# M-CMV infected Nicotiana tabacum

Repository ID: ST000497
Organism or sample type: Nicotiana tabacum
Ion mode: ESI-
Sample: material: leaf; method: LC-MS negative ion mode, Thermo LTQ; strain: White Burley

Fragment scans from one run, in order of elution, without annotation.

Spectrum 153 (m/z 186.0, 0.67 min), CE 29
- {90.8, 15}
- {91.8, 24}
- {92.7, 20}
- {115.9, 15}
- {121.9, 14}
- {123.0, 16}
- {123.9, 50}
- {146.0, 13}
- {147.0, 43}
- {148.0, 47}
- {148.9, 13}
- {165.8, 40}
- {167.0, 100}
- {168.0, 49}

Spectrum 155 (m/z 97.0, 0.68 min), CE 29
- {52.7, 2}
- {96.7, 100}

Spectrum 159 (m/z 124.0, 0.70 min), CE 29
- {61.6, 100}
- {79.6, 78}
- {104.8, 6}
- {123.8, 10}

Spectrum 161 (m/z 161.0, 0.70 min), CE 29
- {116.7, 100}

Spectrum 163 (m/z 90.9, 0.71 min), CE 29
- {90.7, 100}

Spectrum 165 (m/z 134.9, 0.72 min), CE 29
- {74.7, 6}
- {88.9, 9}
- {90.8, 80}
- {115.8, 5}
- {116.8, 18}
- {134.9, 100}

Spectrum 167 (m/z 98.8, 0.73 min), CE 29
- {54.7, 3}
- {98.6, 100}

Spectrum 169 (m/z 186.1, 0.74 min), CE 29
- {90.8, 21}
- {91.8, 25}
- {92.8, 20}
- {100.7, 33}
- {116.9, 14}
- {122.8, 18}
- {123.9, 60}
- {146.1, 14}
- {146.9, 39}
- {147.9, 45}
- {148.8, 15}
- {166.0, 38}
- {167.0, 100}
- {167.9, 73}

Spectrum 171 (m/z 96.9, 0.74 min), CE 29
- {52.8, 2}
- {96.9, 100}

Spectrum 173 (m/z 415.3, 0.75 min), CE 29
- {124.8, 8}
- {131.0, 9}
- {142.9, 37}
- {161.0, 23}
- {178.8, 100}
- {220.9, 17}
- {234.9, 93}
- {236.0, 8}
- {253.1, 61}
- {263.0, 25}
- {287.1, 36}
- {305.1, 44}
- {323.1, 17}
- {397.1, 29}

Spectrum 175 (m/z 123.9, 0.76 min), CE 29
- {61.7, 100}
- {79.6, 70}
- {123.8, 17}

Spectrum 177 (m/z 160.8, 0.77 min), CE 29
- {116.7, 100}
- {129.8, 6}
